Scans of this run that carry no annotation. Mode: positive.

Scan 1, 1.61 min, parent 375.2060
91.0207 3
93.0371 4
130.9724 4
131.0595 6
133.0731 4
145.0757 3
148.9868 4
159.0944 5
177.0649 5
245.1334 4
299.1492 13
317.1613 70
318.1644 15
329.1607 5
345.1921 4
357.1932 16
373.1905 23
375.2058 100

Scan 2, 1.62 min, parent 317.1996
91.0204 45
93.0379 38
105.0389 71
107.0547 55
119.0557 82
121.0716 49
131.0585 46
133.0739 54
143.0595 39
145.0749 100
149.0708 39
157.0772 53
159.0924 59
161.0712 42
169.0786 47
171.0934 72
183.0943 40
199.1274 41

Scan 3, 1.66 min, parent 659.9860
325.2036 12
327.2205 8
339.1436 9
339.1842 24
340.1812 10
341.1973 100
342.2000 17
343.1798 22
343.2149 41
344.2159 20
345.2347 7
355.1780 10
357.1952 28
359.2179 14
361.2234 21
362.2304 8
602.0242 9
622.0290 11

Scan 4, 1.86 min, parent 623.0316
269.9228 5
289.9302 5
331.9436 11
333.9398 4
351.9501 8
353.9461 5
393.9626 18
413.9708 12
415.9665 12
455.9836 17
457.9798 6
475.9891 19
477.9853 33
478.9834 4
540.0039 87
541.0062 9
558.0153 29
623.0319 100

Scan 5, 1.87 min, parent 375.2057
107.0546 7
130.9733 11
145.0747 9
147.0888 7
171.0947 7
218.1743 5
229.1007 6
273.1737 6
315.1405 8
317.1608 7
331.1736 8
333.1902 8
356.2859 11
357.1921 11
357.3024 6
373.1546 11
373.1893 42
375.2051 100

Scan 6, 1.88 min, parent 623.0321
289.9318 5
290.9157 4
331.9435 9
351.9511 6
353.9461 4
393.9633 18
413.9692 12
415.9656 9
455.9828 17
457.9788 5
475.9895 19
477.9855 30
540.0039 85
541.0061 9
558.0146 26
559.0168 4
623.0315 100

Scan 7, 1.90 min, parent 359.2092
95.0563 3
105.0370 6
119.0557 5
123.0516 3
131.0562 4
155.0608 4
171.0607 4
171.0986 4
177.0659 23
182.0836 3
184.1064 3
197.1096 4
207.0802 3
276.8847 3
339.1873 3
342.2632 3
357.1932 12
359.2089 100

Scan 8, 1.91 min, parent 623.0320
269.9214 4
289.9308 5
290.9138 4
331.9434 11
351.9505 8
353.9468 5
393.9636 21
413.9706 12
415.9663 12
455.9832 17
457.9778 6
475.9897 19
477.9850 34
478.9848 4
540.0040 87
541.0080 10
558.0148 29
623.0322 100

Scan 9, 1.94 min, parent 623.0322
269.9221 4
289.9300 5
290.9151 4
291.9263 4
331.9439 9
351.9509 7
393.9634 18
413.9709 13
415.9667 11
455.9825 15
457.9804 5
475.9889 18
477.9851 32
478.9843 4
540.0040 82
541.0070 10
558.0148 25
623.0317 100

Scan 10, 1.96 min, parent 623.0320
269.9224 4
289.9297 6
290.9137 4
331.9436 10
351.9506 7
393.9628 18
413.9706 13
415.9653 11
455.9823 16
457.9785 4
475.9900 17
477.9856 34
478.9818 4
540.0039 88
541.0063 11
558.0145 27
559.0168 4
623.0317 100

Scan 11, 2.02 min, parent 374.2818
84.9935 100
100.9387 9
121.0724 10
144.0745 19
177.1426 25
195.1536 28
247.9202 23
269.9194 11
297.1920 45
298.1954 12
311.9380 12
315.1444 80
316.1503 19
317.1584 16
353.9481 11
355.9509 9
359.2092 11
374.2819 94

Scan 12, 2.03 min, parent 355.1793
95.0530 7
112.9649 5
119.0519 7
125.0644 5
157.0815 6
169.0795 7
171.0938 5
185.1082 5
341.2007 7
353.1607 15
355.1778 100

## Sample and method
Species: Sarcophyton trocheliophorum
Acquired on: maXis
Study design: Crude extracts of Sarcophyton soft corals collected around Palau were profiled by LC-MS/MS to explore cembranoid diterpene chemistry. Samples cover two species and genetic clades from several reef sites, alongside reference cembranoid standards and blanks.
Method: C18 reverse phase, ESI positive, maXis
Extract: dichloromethane-methanol (1:1)
Latitude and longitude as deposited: 7.54 N, 134.47 E
Setting: West Channel
Material: soft coral crude extract
Study: Sarcophyton coral samples from Palau
MassIVE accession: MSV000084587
